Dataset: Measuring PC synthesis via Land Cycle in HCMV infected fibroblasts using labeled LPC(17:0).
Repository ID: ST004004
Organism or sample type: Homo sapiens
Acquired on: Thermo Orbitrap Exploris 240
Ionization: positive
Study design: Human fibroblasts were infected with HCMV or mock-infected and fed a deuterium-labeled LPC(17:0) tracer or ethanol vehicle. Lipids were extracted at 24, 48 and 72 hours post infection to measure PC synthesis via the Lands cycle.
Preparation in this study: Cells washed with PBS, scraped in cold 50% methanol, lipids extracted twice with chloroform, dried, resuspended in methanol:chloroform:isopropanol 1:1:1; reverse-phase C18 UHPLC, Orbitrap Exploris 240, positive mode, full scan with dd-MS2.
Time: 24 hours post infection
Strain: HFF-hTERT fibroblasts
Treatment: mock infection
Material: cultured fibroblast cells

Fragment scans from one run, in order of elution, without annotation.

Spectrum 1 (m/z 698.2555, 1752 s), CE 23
239.0957 999
369.1204 975
295.1029 819
80.9480 733
221.0839 721
135.1069 622
365.0822 615
217.0688 578
473.9971 573
593.1337 568
539.0730 555
631.8607 545
210.2413 532
116.8594 519

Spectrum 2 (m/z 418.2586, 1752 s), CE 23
87.7874 999
111.6178 907
104.1251 886
60.1544 885
125.1996 878
326.5223 873
67.6173 869
188.0558 864
78.5488 822
81.7912 774
191.3997 757

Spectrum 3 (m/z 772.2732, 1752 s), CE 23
93.9699 999
596.9614 944
601.3436 878
621.3979 878
163.1806 852
227.2386 807

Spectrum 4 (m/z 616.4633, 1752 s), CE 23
76.4919 999
155.2373 946
150.9005 939
455.6207 900
65.1289 895
134.6780 894

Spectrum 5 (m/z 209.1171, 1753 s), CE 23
209.1172 999
135.0804 772

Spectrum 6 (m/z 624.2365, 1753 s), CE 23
246.8690 999
222.8614 994
100.8978 864
155.8882 799

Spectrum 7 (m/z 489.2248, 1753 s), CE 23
489.2254 999
58.9280 71
332.2514 66

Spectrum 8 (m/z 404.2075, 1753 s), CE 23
61.0890 999
395.1459 850
103.9618 800
180.0918 786
316.3261 725
112.8777 691
261.7433 671

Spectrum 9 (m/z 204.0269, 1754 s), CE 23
204.0268 999
68.0812 105
68.1015 105

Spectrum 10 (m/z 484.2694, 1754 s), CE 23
398.4264 999
430.6843 881
339.6919 852
380.8331 814

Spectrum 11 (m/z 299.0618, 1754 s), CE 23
203.0853 999
299.0629 223
76.0791 146

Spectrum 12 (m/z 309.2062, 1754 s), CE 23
242.7336 999
134.7662 977
200.3981 963
51.0915 957
302.9666 947
245.5749 930
139.3351 927
56.2336 921
57.6251 913
73.1631 911
174.6799 886
79.5730 862
79.0173 856

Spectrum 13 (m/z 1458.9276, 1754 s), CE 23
1095.1145 999
218.7930 946
386.2634 932
883.8522 920
529.3920 889
220.1991 804

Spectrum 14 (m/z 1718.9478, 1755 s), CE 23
202.0890 999
359.7571 646
155.2531 572
832.9055 569
293.8453 566
723.8235 515
205.3483 478
258.1501 476
166.9514 455

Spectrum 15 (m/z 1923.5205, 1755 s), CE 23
202.0658 999
318.9395 612
889.3525 606
194.9149 599
161.7635 593
1775.7996 592
549.1743 549

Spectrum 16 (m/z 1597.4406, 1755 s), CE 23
1225.3264 999
236.6476 956
264.6447 891
635.2372 882
230.4686 843
239.7298 838
654.4346 803
380.1835 759
229.9740 756
379.3218 740
226.1103 730

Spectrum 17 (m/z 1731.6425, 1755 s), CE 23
213.1954 999
471.0081 994
364.1230 943
490.9412 939
605.3098 881
202.2468 832
240.4255 817
1645.9565 809
221.3975 800
239.2104 725

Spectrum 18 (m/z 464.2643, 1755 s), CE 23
324.5402 999
69.7887 956
294.0618 888
71.1009 885
294.7124 859
173.3647 818
103.5028 752
122.4717 704
98.2952 696

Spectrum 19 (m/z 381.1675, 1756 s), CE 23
381.1672 999
149.8899 76
195.1759 68
267.3223 66
122.0328 64
149.8421 64
107.8631 63

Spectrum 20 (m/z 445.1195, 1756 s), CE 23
359.0286 999
202.0657 770
284.2414 501
128.9206 500
88.1130 472
300.9984 447
142.9657 441
88.9779 436
53.0550 434
83.9052 421

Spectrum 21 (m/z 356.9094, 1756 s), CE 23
292.6945 999
269.1719 953
339.2567 862
201.9720 799
177.1112 777
60.9955 771
122.1298 748
253.2025 730
269.1897 716

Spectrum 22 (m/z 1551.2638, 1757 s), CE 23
153.8267 999
1403.5701 914
453.4153 893
778.3943 873
350.5760 865
201.7902 823
609.8141 814
476.8423 775
228.8954 736
150.7657 700

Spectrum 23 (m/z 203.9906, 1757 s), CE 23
203.9902 999
54.9874 148
69.0897 148

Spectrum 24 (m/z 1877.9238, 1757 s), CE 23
150.0598 999
771.6422 921
232.4233 920
1077.0162 902
714.1227 881
252.8525 854
595.4943 850
181.0370 793
164.2748 742

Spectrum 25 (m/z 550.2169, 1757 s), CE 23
132.1908 999
135.8508 961
223.7215 906
210.7458 877
467.6481 857
243.8020 855
75.9635 843
116.1926 819

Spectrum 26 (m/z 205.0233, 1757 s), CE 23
205.0230 999
88.9781 184
93.8316 128
61.1837 120
76.1712 118
52.4694 114
111.7628 108
67.3955 105
47.2985 104
128.7314 104
127.3923 103

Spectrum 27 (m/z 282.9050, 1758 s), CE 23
202.0658 999
84.9431 660
211.0026 608

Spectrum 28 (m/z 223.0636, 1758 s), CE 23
223.0638 999
213.9777 178
190.7835 173
171.8982 152

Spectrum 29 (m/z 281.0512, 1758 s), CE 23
281.0506 999
75.9802 605
150.0251 506

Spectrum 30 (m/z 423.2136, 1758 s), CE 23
423.2149 999
342.7408 130
204.9313 100
83.0083 96
57.0066 84

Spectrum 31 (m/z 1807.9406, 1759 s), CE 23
784.6603 999
926.5171 883
1110.2173 855
1498.9702 848
515.3260 814
379.7792 777
319.9965 761
167.2541 759

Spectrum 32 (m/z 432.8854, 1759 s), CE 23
202.0657 999
223.2089 712
62.0179 593
99.0040 578
74.8906 576

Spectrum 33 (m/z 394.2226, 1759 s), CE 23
77.2398 999
384.4785 805
225.3484 782
135.1329 679

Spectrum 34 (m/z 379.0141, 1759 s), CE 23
84.5151 999
112.3102 826
162.5929 797
294.0993 785
60.9400 778
179.5170 762
351.4744 756
104.4935 752

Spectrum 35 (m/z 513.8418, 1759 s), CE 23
202.0891 999
496.0244 511
146.9881 507
110.8975 489
146.9126 482
389.4461 459
119.1464 457
139.9259 446

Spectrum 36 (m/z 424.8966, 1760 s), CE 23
69.0384 999
260.0546 956
297.8347 941
59.9088 919

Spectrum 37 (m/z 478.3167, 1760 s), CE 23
166.8861 999
345.9255 997
245.9955 871
279.1921 854
67.0986 831
258.8217 779

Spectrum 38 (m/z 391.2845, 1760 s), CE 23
73.9788 999
84.1200 975
106.1204 941
212.8546 901
88.0940 890
177.1517 871
57.9165 764

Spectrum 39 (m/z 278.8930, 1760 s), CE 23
202.0891 999
60.0269 610
80.9477 572
69.0545 550
70.0751 509
55.9536 501

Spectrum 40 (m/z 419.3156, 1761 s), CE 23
92.3319 999
108.0243 959
164.6842 953
174.4975 928
54.6502 861
126.8493 861
136.9168 859
52.2942 857
218.4688 842
62.1441 836
175.7352 802

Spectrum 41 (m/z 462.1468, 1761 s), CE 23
216.6142 999
187.1462 953
145.4065 924
204.5613 888
243.5237 885
79.8390 884
197.0924 872
341.4392 864
453.5613 859
121.8109 849
160.7457 827
224.3587 826
165.4416 799
117.4027 774

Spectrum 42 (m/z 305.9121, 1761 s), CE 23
202.0892 999
94.9959 589
106.8593 579
72.9744 520
238.2989 512
62.0601 490
164.0248 460
162.9744 458

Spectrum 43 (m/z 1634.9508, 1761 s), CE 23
202.0889 999
1009.1387 645
184.0905 579
546.1635 533
840.8156 527
868.7758 507

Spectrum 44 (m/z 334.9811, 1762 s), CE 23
205.0235 999
211.2443 579
138.0358 569
142.8303 510

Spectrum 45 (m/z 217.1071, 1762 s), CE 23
217.1064 999
202.0659 316

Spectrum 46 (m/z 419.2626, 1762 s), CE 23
202.0658 999
282.9032 519
150.1017 497
92.9366 489
259.2456 473

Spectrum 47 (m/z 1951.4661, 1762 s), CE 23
202.0890 999
1609.3434 673
1487.2804 632
345.9424 614
1832.6578 604
700.9756 582
557.7291 577
1492.8782 566
1387.0151 559
357.1148 519
250.4492 507
482.7279 499
475.1388 492

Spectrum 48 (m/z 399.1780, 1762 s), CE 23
399.1776 999
69.9364 32
269.7045 25
150.9004 23

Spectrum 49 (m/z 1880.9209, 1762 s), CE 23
202.0889 999
247.1793 569
215.2023 566
504.0426 553
1605.1560 552
1783.1923 552
182.3980 521
693.4355 521
231.9227 517
584.1490 504
293.3376 500
333.2610 495
195.1877 470

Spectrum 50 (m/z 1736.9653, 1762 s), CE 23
1684.5999 999
825.6736 935
400.5466 919
1084.1041 816
429.1570 811
651.8088 800
357.2407 759

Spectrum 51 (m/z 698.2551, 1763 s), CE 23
369.1228 999
295.1038 741
628.7274 570
239.0955 470
141.0590 464
302.3187 453
397.4441 451
544.6149 442
356.1773 439
94.9556 435
333.1394 434
107.9670 417
93.1318 412
183.0052 400
533.4586 371

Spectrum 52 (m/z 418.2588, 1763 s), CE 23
202.0891 999
82.5918 565
111.6392 559
96.3877 535
101.2563 520
82.1846 516
370.4745 511
73.9924 507
51.6273 497
80.6847 488
112.6705 486
61.0798 485
95.7357 463
71.6048 452
90.6145 411

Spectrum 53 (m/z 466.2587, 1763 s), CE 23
122.9695 999
117.9993 971
256.0377 945
255.9944 924
57.9576 915
464.6760 878

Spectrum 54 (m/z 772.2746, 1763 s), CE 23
320.1842 999
239.0945 965
536.5818 940
153.9692 913
193.1529 800
317.3081 797

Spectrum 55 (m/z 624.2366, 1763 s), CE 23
573.8116 999
311.1841 995
589.1628 959
167.8569 951
529.2410 924
524.9477 910
444.0576 794
532.1227 781
593.1776 779
555.7016 771
139.0456 759
223.9474 740

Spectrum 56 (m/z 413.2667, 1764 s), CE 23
413.2656 999
301.1403 191
303.0020 180
223.8541 177
360.1598 172
308.9733 172
249.7866 168
308.9171 167
141.8529 164
165.8714 155

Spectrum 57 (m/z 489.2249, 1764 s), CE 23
489.2254 999
384.1453 80
219.9504 70

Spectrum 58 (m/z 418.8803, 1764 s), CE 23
202.0658 999
96.2820 925
103.4532 849
193.6946 773
103.4383 758
63.8006 750
129.3042 711
212.4615 688
58.3606 682
96.7896 664
121.8785 641
133.3127 630
93.6595 623
110.7365 609

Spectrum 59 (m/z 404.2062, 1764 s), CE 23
202.0657 999
369.6672 638
50.9150 638
144.0028 567
304.8437 560

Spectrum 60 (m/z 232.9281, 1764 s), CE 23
202.0658 999
214.9174 760
230.2333 608
